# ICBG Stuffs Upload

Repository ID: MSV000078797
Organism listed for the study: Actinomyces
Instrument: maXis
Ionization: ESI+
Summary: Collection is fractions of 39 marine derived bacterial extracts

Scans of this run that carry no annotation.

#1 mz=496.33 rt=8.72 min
158.96 100
226.96 51
177.29 32
135.05 29
90.98 25
496.65 24
184.98 24
51.65 23
335.19 22
208.08 21
494.28 21
494.55 21
492.85 21
496.33 21
298.90 20
140.96 20
162.94 20
295.16 20

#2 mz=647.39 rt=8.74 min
226.95 100
647.39 78
645.49 77
590.41 70
606.10 61
168.38 59
577.48 57
578.47 53
136.09 51
349.24 51
107.97 50
158.98 50
409.19 50
612.40 50
329.24 48
200.97 46
222.90 46
373.24 46

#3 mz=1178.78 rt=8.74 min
226.95 100
362.91 100
430.92 72
363.93 43
498.89 41
567.88 40
319.01 36
294.95 34
432.93 32
158.97 32
475.95 32
670.51 32
130.27 31
1108.87 30
498.92 29
653.06 29
685.42 29
804.07 29

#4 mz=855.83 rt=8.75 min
226.95 100
158.96 47
378.91 38
242.92 35
243.94 34
135.00 31
430.91 27
251.13 25
157.10 23
49.19 23
305.18 23
421.88 23
345.19 22
94.42 21
175.96 20
348.25 20
311.93 19
292.15 19

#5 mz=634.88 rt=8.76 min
226.95 100
158.96 61
633.15 49
635.15 37
95.09 23
227.95 22
159.97 17
634.57 17
632.58 16
167.34 16
418.31 14
160.98 13
277.16 13
278.14 13
141.06 13
296.99 13
536.50 13
150.14 13

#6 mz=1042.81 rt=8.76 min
226.95 100
430.91 73
362.93 60
158.96 46
680.32 30
189.05 27
247.70 26
566.87 26
577.46 26
107.97 26
720.65 26
848.01 24
405.98 24
613.45 24
135.00 23
702.91 23
149.04 22
385.09 22

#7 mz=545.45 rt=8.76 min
543.50 100
545.41 83
235.13 61
488.37 54
230.93 53
221.15 49
190.98 46
343.21 45
433.38 45
205.05 43
414.26 43
309.57 42
339.05 42
259.02 41
543.41 41
529.40 40
335.19 39
543.36 39

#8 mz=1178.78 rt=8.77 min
226.95 100
430.91 87
362.92 86
158.96 77
566.88 74
498.89 61
1147.89 52
71.49 51
223.92 51
319.11 48
315.94 47
665.76 45
430.37 43
294.93 42
673.88 42
177.24 41
808.28 41
308.96 40

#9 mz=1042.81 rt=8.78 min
226.95 100
362.93 51
430.91 38
430.95 19
806.76 18
440.45 17
637.36 16
566.98 15
84.46 14
75.62 14
159.01 14
495.61 14
294.96 13
488.85 13
680.51 13
81.21 13
363.92 13
489.84 12

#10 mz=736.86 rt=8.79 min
226.95 100
158.97 30
737.13 29
736.47 28
690.50 27
431.28 27
158.97 26
395.14 25
149.02 25
430.90 25
612.78 25
733.89 24
149.13 24
422.87 24
736.90 23
135.00 23
322.16 22
227.96 22

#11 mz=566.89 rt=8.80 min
158.97 100
226.95 87
90.97 36
201.00 24
565.39 22
563.43 21
533.33 21
362.95 20
147.05 18
496.34 18
161.13 17
252.92 17
148.38 16
563.53 16
405.34 16
162.94 15
123.43 15
534.85 15

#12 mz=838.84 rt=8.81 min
226.95 100
362.93 54
158.96 47
430.91 17
227.96 16
838.57 15
363.93 14
199.52 10
228.97 10
226.72 9
339.16 9
177.11 9
294.97 9
298.92 9
158.53 9
251.13 9
709.65 8
123.86 8

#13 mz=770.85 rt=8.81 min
226.95 100
158.96 45
362.92 33
711.62 15
294.93 14
102.09 13
430.90 12
227.96 11
142.24 11
767.52 11
353.30 10
771.14 10
78.41 9
299.19 9
305.12 9
497.62 9
479.31 9
719.97 9

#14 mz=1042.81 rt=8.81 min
226.95 100
362.93 29
498.92 18
294.93 17
430.91 16
566.88 14
379.92 14
420.85 13
251.16 13
364.85 12
67.90 12
226.74 12
701.62 12
132.99 10
327.24 10
336.91 10
579.32 10
755.44 10

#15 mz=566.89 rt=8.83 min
226.95 100
158.96 61
104.24 15
227.95 14
60.66 12
114.01 12
66.11 11
123.04 11
185.08 11
214.01 11
563.37 11
65.60 11
109.66 11
112.58 10
319.15 10
75.93 10
263.11 10
74.05 10

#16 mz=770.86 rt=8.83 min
226.95 100
158.96 45
362.92 35
767.63 14
713.33 12
744.51 12
226.15 11
700.46 10
211.48 10
701.40 10
733.14 10
768.25 10
88.49 10
501.34 10
506.33 9
363.92 9
702.56 9
231.14 9

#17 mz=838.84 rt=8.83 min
226.95 100
362.92 27
430.91 16
158.96 15
434.89 12
828.64 10
78.15 9
101.44 9
146.33 8
219.86 8
90.93 8
294.94 8
608.73 8
430.96 8
704.50 8
838.66 8
69.68 7
356.30 7

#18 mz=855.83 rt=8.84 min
226.95 100
853.64 31
855.74 29
833.97 28
430.92 24
322.28 23
829.53 23
293.18 23
447.90 23
139.07 22
158.96 22
162.81 22
313.08 22
655.81 22
834.39 22
851.56 22
379.91 22
106.69 21

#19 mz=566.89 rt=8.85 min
226.95 100
158.96 86
501.48 17
534.83 17
564.28 16
542.69 15
52.93 15
90.98 15
174.94 15
429.29 14
71.01 14
395.07 14
532.82 14
263.16 13
99.23 13
105.15 13
275.17 13
134.88 12

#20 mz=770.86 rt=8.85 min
226.95 100
362.93 43
158.96 31
227.96 17
294.93 17
691.97 14
542.87 13
768.60 13
47.66 12
736.02 12
209.63 11
396.02 11
767.64 11
101.60 11
440.21 11
433.27 11
569.47 11
369.21 10

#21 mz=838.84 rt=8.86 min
226.95 100
362.92 59
225.09 13
158.97 11
193.08 10
90.98 10
117.43 9
265.01 9
423.19 9
835.63 9
294.94 9
116.38 9
286.98 9
498.19 9
355.31 9
818.56 9
92.37 8
207.10 8

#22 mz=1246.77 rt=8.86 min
226.95 100
362.93 38
230.93 30
430.91 29
366.04 28
1039.11 27
741.39 27
135.00 26
537.81 26
217.37 24
567.91 24
687.53 24
493.11 23
739.83 23
860.78 23
175.95 23
352.84 23
566.89 22

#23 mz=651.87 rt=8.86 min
158.96 100
226.95 42
184.89 33
312.88 30
473.43 30
606.74 30
175.13 27
283.11 27
579.55 27
651.52 27
538.82 27
648.42 27
140.08 26
340.14 26
648.92 26
107.97 26
387.19 26
570.79 26

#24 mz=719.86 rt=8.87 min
226.95 100
244.89 45
158.96 41
587.49 34
716.15 33
719.54 33
133.06 32
698.79 32
435.29 32
254.99 31
719.48 31
174.03 30
545.37 30
587.46 30
228.94 29
240.91 29
269.97 29
266.74 27

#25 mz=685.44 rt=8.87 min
685.44 100
226.95 21
685.61 16
683.46 15
175.03 14
243.98 13
685.67 13
417.15 12
470.01 12
651.93 12
123.05 11
387.31 11
554.80 11
481.79 11
683.86 11
492.26 10
683.15 10
682.42 10

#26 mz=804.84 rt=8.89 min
226.95 100
802.04 72
783.54 47
332.04 43
631.69 39
466.22 37
243.94 37
271.12 37
329.25 36
739.85 35
294.93 34
399.20 34
801.71 34
592.88 33
771.50 33
793.54 33
801.02 33
181.63 32

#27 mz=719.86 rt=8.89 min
226.95 100
158.96 57
716.66 45
370.88 45
327.03 41
705.73 41
120.97 40
311.13 40
697.46 40
158.99 39
313.89 39
717.58 39
131.01 35
252.88 34
450.19 34
670.95 34
716.76 34
316.24 33

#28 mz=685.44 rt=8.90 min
685.43 100
683.54 29
685.52 21
685.57 21
226.95 20
619.52 18
683.52 18
570.73 15
662.10 15
229.12 14
503.31 14
588.42 14
617.49 14
147.06 14
203.03 14
175.07 13
444.78 13
682.11 13

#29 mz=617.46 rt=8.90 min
617.46 100
615.54 55
614.55 39
162.95 38
123.12 34
365.17 34
615.60 32
528.37 31
615.76 30
285.85 29
559.37 29
281.08 28
341.18 28
301.52 27
541.51 27
615.50 27
439.24 26
531.42 26

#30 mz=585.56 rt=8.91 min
585.55 100
226.95 77
158.96 60
583.41 59
585.58 45
585.73 40
440.28 38
330.67 37
278.11 34
527.42 32
583.51 32
246.00 32
512.81 32
284.84 31
576.94 31
582.39 30
301.20 29
459.30 29

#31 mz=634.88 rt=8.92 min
226.95 100
158.96 44
97.10 13
191.08 12
284.26 12
283.29 12
634.76 11
635.09 11
94.04 11
445.31 11
133.10 11
209.04 11
86.26 10
563.35 10
609.74 10
311.30 10
488.45 10
563.40 10

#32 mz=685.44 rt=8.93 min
685.44 100
620.51 19
685.58 19
685.53 18
226.95 17
60.27 16
193.09 15
669.45 15
258.97 14
430.91 14
482.94 13
627.49 13
345.17 13
411.26 13
683.47 12
267.00 12
617.48 12
683.54 12

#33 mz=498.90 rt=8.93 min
158.96 100
226.95 19
413.27 16
90.98 15
119.89 14
323.95 13
239.13 13
258.14 13
128.94 12
390.26 12
467.31 12
431.35 12
496.82 12
497.27 12
189.01 12
212.39 11
325.14 11
117.24 10

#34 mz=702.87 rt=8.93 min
226.95 100
158.96 27
700.60 13
362.94 10
430.90 9
660.31 8
293.14 8
59.08 7
670.97 7
45.03 7
226.91 7
314.07 7
654.45 7
682.12 7
121.10 7
195.08 7
182.90 7
196.07 7

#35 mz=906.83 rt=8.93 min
226.95 100
430.91 30
362.92 16
498.90 14
158.96 9
568.65 8
573.14 8
500.35 8
194.09 7
223.06 7
159.97 7
283.25 7
329.24 7
568.45 7
819.62 7
271.93 6
198.08 6
471.47 6

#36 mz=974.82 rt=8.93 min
226.95 100
430.91 58
498.89 42
158.97 26
362.94 26
566.88 21
294.94 20
217.79 17
185.28 16
315.91 16
296.98 14
138.11 14
380.32 13
227.37 12
363.95 12
481.20 12
189.10 12
273.07 12

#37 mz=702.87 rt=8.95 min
226.95 100
158.96 45
362.93 17
699.45 14
371.24 12
447.93 10
636.39 9
699.61 9
191.67 8
294.95 8
653.75 8
49.70 8
63.30 8
461.03 8
699.96 8
257.23 8
543.50 8
122.10 8

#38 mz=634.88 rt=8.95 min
158.96 100
226.95 81
52.85 28
186.62 27
416.87 26
412.33 23
123.53 23
218.85 23
265.14 23
614.75 22
170.08 22
611.40 21
634.77 21
111.12 21
149.03 21
175.47 21
634.56 21
271.89 20

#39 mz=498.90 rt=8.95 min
158.96 100
226.95 63
497.33 25
123.05 24
496.32 23
107.97 22
138.06 20
110.58 19
342.26 19
483.30 19
227.96 18
294.16 18
248.95 18
162.94 17
252.87 17
172.11 16
90.97 16
457.37 16

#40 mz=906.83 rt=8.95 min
226.95 100
362.92 51
158.96 32
430.92 30
171.31 14
498.91 12
129.63 11
657.41 11
502.90 11
566.88 10
233.11 10
159.00 10
702.89 10
294.93 10
364.93 9
634.55 9
634.87 9
472.90 9

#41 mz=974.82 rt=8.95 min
226.95 100
430.91 62
362.92 48
158.96 31
289.93 14
974.54 13
422.89 13
90.98 12
430.95 12
294.92 12
542.88 12
156.51 11
310.77 11
566.89 11
596.61 11
971.63 11
308.90 11
343.97 10

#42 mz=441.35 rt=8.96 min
441.35 100
406.71 24
344.20 21
372.16 19
172.03 17
179.06 17
387.24 17
441.40 16
273.16 14
353.22 14
156.95 13
439.16 10
122.91 9
371.14 9

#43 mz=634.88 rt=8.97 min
226.95 100
158.96 48
329.23 36
634.76 24
227.95 21
569.31 21
82.22 18
608.35 17
112.12 16
632.66 16
115.48 15
268.99 15
226.99 15
386.18 15
415.23 15
210.02 15
232.93 14
373.62 14

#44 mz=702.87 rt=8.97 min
226.95 100
158.96 39
702.61 13
362.92 13
702.47 12
686.41 11
330.26 10
679.10 10
699.46 10
161.09 9
587.56 9
329.24 9
197.97 9
672.41 9
416.25 8
194.12 8
371.21 8
684.20 8

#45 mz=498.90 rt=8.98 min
158.96 100
226.95 59
462.76 31
496.33 28
499.29 28
323.22 24
325.17 22
134.19 22
295.18 21
123.48 20
158.99 20
271.10 20
300.88 18
296.99 17
212.30 16
276.15 16
93.20 13
159.12 13

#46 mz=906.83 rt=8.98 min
226.95 100
362.93 32
430.92 23
158.97 17
329.24 16
228.96 16
294.93 14
467.27 13
399.02 13
467.24 12
638.84 12
175.00 12
218.89 12
249.13 12
443.17 12
296.89 11
559.15 11
252.51 11

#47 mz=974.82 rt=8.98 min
226.95 100
430.91 47
158.96 28
329.25 22
294.94 18
362.92 18
465.21 18
685.44 13
629.42 13
273.16 13
684.80 13
313.16 12
363.36 12
91.58 11
515.88 11
57.28 11
611.53 11
227.94 11

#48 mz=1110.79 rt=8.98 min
226.95 100
566.88 56
362.92 50
158.96 47
294.93 43
430.91 31
634.86 27
566.93 26
397.24 26
155.75 25
669.19 24
362.98 23
155.96 21
145.71 20
228.96 19
366.90 19
447.39 19
517.38 19

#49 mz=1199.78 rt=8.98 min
1199.76 100
226.95 86
158.96 47
419.02 32
364.22 32
79.77 31
123.05 30
243.94 30
462.12 30
249.19 29
559.83 28
242.92 27
263.12 27
227.95 27
329.25 27
329.99 26
1171.94 26
218.92 25

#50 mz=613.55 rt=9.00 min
613.55 100
329.25 90
613.48 41
330.25 38
613.42 38
523.40 31
251.13 29
611.73 29
204.08 27
543.52 27
611.39 27
191.07 26
144.93 26
233.16 26
554.50 26
329.29 25
613.35 25
590.07 24

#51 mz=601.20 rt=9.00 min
599.53 100
329.24 91
599.45 54
601.57 51
235.12 41
447.20 39
587.32 38
175.06 37
319.21 37
601.49 37
465.21 36
266.66 35
92.96 34
186.10 34
433.30 34
457.49 34
469.36 34
601.40 34

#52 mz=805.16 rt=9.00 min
329.24 100
226.95 79
465.22 62
158.96 54
162.94 39
724.93 36
227.30 35
90.97 32
531.51 32
50.00 30
335.22 30
376.22 30
197.02 30
301.11 30
615.33 29
716.60 29
780.17 29
475.33 28

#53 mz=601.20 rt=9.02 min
329.24 100
599.55 66
599.51 47
601.52 40
600.88 39
601.47 38
125.55 36
135.00 35
158.97 34
126.28 32
601.33 32
203.11 30
301.86 30
458.41 30
500.44 30
85.65 29
212.18 29
467.34 29

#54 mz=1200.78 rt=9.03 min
1200.77 100
329.24 40
226.95 37
270.98 34
330.24 28
387.20 26
430.90 23
453.88 22
1196.61 22
362.92 22
502.87 21
680.47 21
373.33 21
922.58 21
505.12 20
575.20 20
921.56 20
371.21 19

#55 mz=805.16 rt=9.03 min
226.95 100
465.22 91
158.96 50
329.25 40
707.12 36
741.54 30
422.86 28
208.92 27
238.08 27
92.88 25
237.15 25
207.06 25
261.12 25
265.97 25
312.87 25
328.93 24
784.19 24
330.24 24

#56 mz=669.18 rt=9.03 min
329.24 100
226.95 56
669.55 49
613.55 35
158.96 32
668.80 31
179.11 30
647.12 28
614.74 26
118.46 25
468.22 25
128.97 24
163.00 23
312.30 23
325.20 23
164.08 23
329.07 23
388.24 23

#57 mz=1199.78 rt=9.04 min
1199.77 100
465.21 35
226.95 33
521.16 23
303.08 15
567.39 14
430.92 14
832.87 14
1199.95 13
221.18 13
613.59 13
270.98 12
362.93 12
637.80 12
702.86 12
922.85 12
329.26 12
814.89 12

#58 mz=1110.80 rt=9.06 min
226.95 100
430.91 33
329.24 19
362.93 17
431.94 17
498.90 15
566.90 13
363.93 13
365.93 10
398.85 10
247.09 10
343.94 10
201.80 10
158.97 9
496.93 9
431.91 9
572.50 9
125.46 9

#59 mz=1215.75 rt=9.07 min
226.95 100
1215.74 89
158.97 52
515.89 48
177.17 44
168.23 42
579.30 38
234.42 37
254.87 37
362.94 34
670.12 34
204.82 33
676.93 33
228.95 32
298.00 32
465.23 32
515.99 32
522.14 32

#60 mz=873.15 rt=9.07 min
226.95 100
329.25 63
430.91 28
549.01 26
329.28 24
465.22 24
294.94 23
873.42 23
158.96 23
498.89 23
614.86 23
174.95 22
221.08 22
566.88 22
695.43 22
844.06 22
88.09 22
327.88 22

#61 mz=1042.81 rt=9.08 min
226.95 100
430.91 51
362.92 47
158.96 24
566.91 14
498.89 14
634.88 13
247.14 11
423.70 11
251.68 11
364.93 10
253.01 10
92.82 9
128.69 9
421.25 8
432.93 8
291.15 8
304.81 8

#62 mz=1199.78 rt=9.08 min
1199.77 100
226.95 37
144.00 14
320.56 14
362.93 14
250.12 14
72.23 13
280.90 13
430.94 13
947.23 13
1031.05 13
90.97 13
1138.76 13
430.90 13
216.91 12
313.05 12
841.48 12
971.44 12

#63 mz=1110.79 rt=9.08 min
226.95 100
430.92 38
362.93 25
498.91 21
158.96 18
73.55 10
566.89 10
502.90 9
702.86 9
503.40 9
135.00 8
209.83 8
932.77 8
422.43 8
123.45 8
294.93 8
317.56 8
636.90 8

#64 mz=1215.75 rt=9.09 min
1215.75 100
226.95 62
362.94 38
242.92 24
329.25 24
430.92 23
400.19 22
545.55 22
814.76 22
1178.18 21
45.97 21
507.15 20
987.77 20
101.74 19
300.06 19
527.43 19
784.34 19
805.48 19

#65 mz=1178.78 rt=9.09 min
226.95 100
362.92 34
566.88 32
797.15 25
158.96 22
294.94 21
430.92 20
702.86 18
634.87 17
498.90 17
329.25 16
288.95 16
788.80 16
431.90 15
784.18 15
228.00 14
605.33 14
249.19 12

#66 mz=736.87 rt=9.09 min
226.95 100
158.97 78
329.24 52
465.22 42
299.91 31
354.84 30
569.86 30
407.19 30
640.63 30
733.45 30
301.21 29
78.28 28
733.33 28
160.97 27
604.19 27
175.03 27
291.16 27
348.14 27

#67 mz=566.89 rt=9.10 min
226.95 100
158.96 90
228.96 18
159.96 15
565.37 13
227.95 12
334.74 11
147.32 10
162.94 10
105.36 10
231.93 9
90.97 9
116.65 9
301.06 9
206.94 9
112.92 8
219.85 8
554.89 8

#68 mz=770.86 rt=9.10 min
226.95 100
158.96 43
362.93 17
227.95 9
198.15 7
670.45 6
191.97 6
223.08 6
174.95 6
430.92 6
292.92 6
294.94 6
706.46 6
559.47 6
158.10 6
363.92 6
160.54 6
438.19 6

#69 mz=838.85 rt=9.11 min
226.95 100
362.92 36
158.96 29
227.95 15
286.99 11
294.94 11
430.92 10
625.57 8
498.91 7
838.75 7
228.95 7
259.16 7
178.47 7
252.87 7
838.57 7
156.67 7
461.95 7
140.21 6

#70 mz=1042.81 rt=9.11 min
226.95 100
362.92 60
430.91 42
294.93 21
363.94 10
176.94 10
1013.67 9
158.96 9
160.97 8
131.38 8
137.58 8
417.38 8
793.55 8
205.75 8
244.95 8
326.98 8
497.34 8
98.01 8

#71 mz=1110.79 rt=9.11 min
226.95 100
430.91 70
362.93 45
498.90 37
566.89 31
702.87 28
158.97 25
842.53 21
363.94 21
431.91 19
634.88 18
294.94 17
671.56 17
975.14 16
89.84 15
264.17 15
466.22 14
838.81 14

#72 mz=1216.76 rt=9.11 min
1216.77 100
362.93 68
1216.72 62
158.96 48
1216.92 46
669.19 31
158.98 25
294.93 25
449.17 24
226.95 23
469.94 23
105.76 22
608.89 21
692.81 21
135.81 21
946.72 21
191.53 20
292.96 20

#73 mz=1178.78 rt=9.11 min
226.95 100
362.92 37
430.91 21
566.89 18
158.96 17
702.86 15
308.96 13
634.87 12
498.90 11
294.94 10
431.92 10
445.00 10
517.34 10
432.92 10
537.31 10
90.98 9
365.96 9
458.95 9

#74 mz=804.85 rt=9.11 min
226.95 100
158.96 66
362.92 52
151.03 29
347.07 29
76.55 28
226.83 28
420.85 28
430.90 28
465.22 27
107.95 27
431.38 27
265.01 26
561.37 26
592.90 26
672.58 26
778.69 25
115.30 24
